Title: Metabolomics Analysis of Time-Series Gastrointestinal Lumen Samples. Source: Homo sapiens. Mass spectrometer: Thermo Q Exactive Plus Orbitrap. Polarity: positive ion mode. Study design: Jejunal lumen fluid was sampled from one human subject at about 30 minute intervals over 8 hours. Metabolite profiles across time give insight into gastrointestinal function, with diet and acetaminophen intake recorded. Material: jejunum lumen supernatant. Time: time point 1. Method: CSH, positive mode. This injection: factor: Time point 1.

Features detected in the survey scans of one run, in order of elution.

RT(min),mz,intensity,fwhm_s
6.71,284.911,1.3e5,10
6.71,482.858,8.0e4,5
6.72,213.228,2.1e5,9
6.72,214.958,2.1e5,6
6.72,214.117,1.3e5,10
6.72,414.870,1.3e5,3
6.73,173.079,2.1e5,24
6.73,424.898,2.0e5,26
6.73,158.065,8.6e4,3
6.73,744.853,7.4e4,8
6.74,430.245,3.0e5,28
6.74,200.193,1.7e5,13
6.74,252.233,9.0e4,8
6.74,805.553,8.2e4,22
6.75,724.491,2.0e5,4
6.75,701.414,1.0e5,3
6.75,304.262,1.0e5,18
6.75,196.222,9.7e4,5
6.76,717.390,1.8e5,5
6.76,676.866,9.9e4,12
6.76,766.539,9.6e4,2
6.76,780.553,8.7e4,3
6.77,679.433,2.3e5,4
6.77,546.833,8.9e4,16
6.77,566.891,8.2e4,11
6.77,213.233,8.1e4,9
6.77,268.228,7.6e4,7
6.78,196.160,1.6e5,11
6.78,708.515,7.3e4,3
6.78,211.194,1.6e5,21
6.78,602.862,1.1e5,5
6.78,644.850,9.5e4,3
6.78,196.122,7.9e4,4
6.80,214.110,3.1e5,46
6.80,152.948,7.4e4,5
6.81,214.113,1.9e5,4
6.81,214.064,1.6e5,3
6.81,217.099,7.8e4,11
6.81,158.020,1.2e5,6
6.82,196.180,1.5e5,5
6.82,302.142,1.3e5,6
6.83,214.037,2.8e5,3
6.84,456.858,1.2e5,3
6.84,220.168,9.3e4,5
6.84,214.061,1.1e5,10
6.84,447.906,8.3e4,4
6.85,130.162,1.6e5,4
6.85,228.233,8.8e4,13
6.85,227.956,8.4e4,11
6.85,181.170,8.4e4,6
6.85,160.032,8.2e4,8
6.87,196.181,2.0e5,7
6.87,158.035,1.6e5,12
6.88,125.987,1.0e5,6
6.88,590.553,2.9e5,6
6.88,180.103,1.6e5,8
6.88,750.561,1.6e5,6
6.88,180.160,1.3e5,4
6.88,412.854,1.2e5,3
6.88,548.733,1.1e5,2
6.88,533.485,1.1e5,4
6.88,138.363,8.3e4,4
6.89,943.740,3.5e5,9
6.89,589.533,2.2e5,6
6.89,492.441,1.7e5,2
6.90,562.521,3.7e5,5
6.90,167.155,1.6e5,6
6.90,450.360,1.5e5,3
6.90,219.176,1.4e5,4
6.90,137.378,1.3e5,4
6.90,304.895,1.0e5,4
6.90,144.135,8.4e4,4
6.91,137.127,3.8e5,4
6.91,1083.933,3.3e5,4
6.91,163.113,2.1e5,4
6.91,137.375,2.1e5,4
6.91,548.272,1.5e5,3
6.91,144.132,1.4e5,4
6.91,205.123,1.3e5,2
6.91,764.577,1.3e5,4
6.91,591.556,1.2e5,3
6.92,149.060,2.7e5,5
6.92,534.454,9.5e4,6
6.92,416.375,9.2e4,4
6.93,142.997,2.9e5,35
6.93,159.027,1.4e5,11
6.93,217.098,1.0e5,4
6.93,766.544,9.8e4,3
6.94,220.935,2.9e5,128
6.96,274.275,3.0e5,190
6.96,410.857,1.3e5,4
6.96,200.953,1.0e5,5
6.97,214.056,1.2e5,4
6.98,591.498,4.1e5,4
6.98,607.472,1.1e5,3
6.98,142.160,1.1e5,4
6.98,198.197,1.3e5,3
6.98,170.028,8.5e4,8
6.99,142.004,4.2e5,32
6.99,214.957,1.6e5,4
6.99,213.229,1.5e5,4
7.00,196.181,1.7e5,9
7.00,556.862,1.4e5,8
7.00,215.106,1.1e5,8
7.00,196.220,1.1e5,12
7.00,302.142,9.6e4,2
7.00,158.064,8.4e4,9
7.00,805.552,8.1e4,7
7.01,214.037,3.9e5,3
7.01,210.059,1.2e5,6
7.01,140.998,9.8e4,10
7.01,294.244,1.4e5,6
7.01,227.956,9.6e4,8
7.01,252.233,7.9e4,5
7.02,366.375,1.1e5,5
7.03,196.162,1.3e5,5
7.03,214.125,1.2e5,4
7.03,170.118,7.7e4,11
7.04,214.113,2.0e5,11
7.04,214.065,1.6e5,6
7.04,239.149,9.2e4,10
7.04,617.514,1.1e5,4
7.04,218.152,1.1e5,2
7.04,342.870,8.3e4,10
7.05,142.004,3.9e5,6
7.05,157.991,9.0e4,5
7.05,256.047,8.7e4,5
7.05,537.396,7.9e4,5
7.06,748.587,8.4e4,4
7.06,186.054,8.1e4,15
7.07,596.600,2.6e5,5
7.07,178.134,1.2e5,10
7.07,284.911,1.1e5,6
7.07,352.247,9.8e4,6
7.07,214.056,8.4e4,9
7.07,228.197,8.3e4,8
7.07,236.168,1.8e5,13
7.08,196.181,1.5e5,7
7.08,164.137,1.0e5,2
7.09,643.530,2.8e5,4
7.09,469.331,1.2e5,5
7.09,597.603,1.0e5,6
7.09,638.574,9.5e4,3
7.10,570.544,3.5e5,4
7.10,283.265,2.5e5,5
7.10,178.123,1.2e5,10
7.10,728.500,9.7e4,5
7.10,312.255,9.0e4,4
7.10,213.192,8.9e4,4
7.10,764.577,8.1e4,5
7.10,360.325,7.7e4,3
7.10,592.526,1.9e5,3
7.10,341.318,1.5e5,8
7.10,144.983,1.1e5,12
7.10,140.069,9.5e4,5
7.10,132.139,8.9e4,3
7.10,136.105,8.1e4,5
7.10,447.906,7.9e4,21
7.11,564.582,1.0e5,2
7.11,660.512,9.9e4,4
7.11,157.991,8.8e4,19
7.11,432.240,8.5e4,11
7.11,215.036,8.2e4,19
7.11,130.154,7.6e4,4
7.12,571.547,1.3e5,5
7.12,593.620,1.1e5,3
7.12,227.207,1.0e5,4
7.12,239.150,7.9e4,4
7.13,214.958,1.7e5,8
7.13,142.004,3.8e5,4
7.13,158.020,1.2e5,13
7.13,383.365,1.2e5,10
7.13,196.222,9.6e4,6
7.13,339.346,8.3e4,8
7.13,276.200,8.0e4,5
7.14,196.181,1.7e5,8
7.14,218.152,1.1e5,4
7.14,490.871,1.0e5,5
7.14,198.237,9.1e4,12
7.14,217.099,8.6e4,9
7.14,155.155,7.8e4,6
7.16,281.268,9.9e4,9
7.16,186.054,7.7e4,7
7.16,209.202,1.3e5,5
7.16,275.279,8.9e4,8
7.16,228.197,8.7e4,7
7.17,398.899,1.3e5,17
7.18,232.115,1.2e5,14
7.19,214.067,2.1e5,10
7.19,482.858,1.0e5,3
7.19,241.223,7.5e4,3
7.20,214.109,2.8e5,17
7.20,927.730,1.8e5,3
7.20,310.239,9.0e4,10
7.20,401.375,8.6e4,3
7.20,215.150,7.6e4,6
7.20,628.553,7.5e4,5
7.21,142.004,3.7e5,2
7.22,196.119,1.2e5,19
7.22,140.998,1.1e5,8
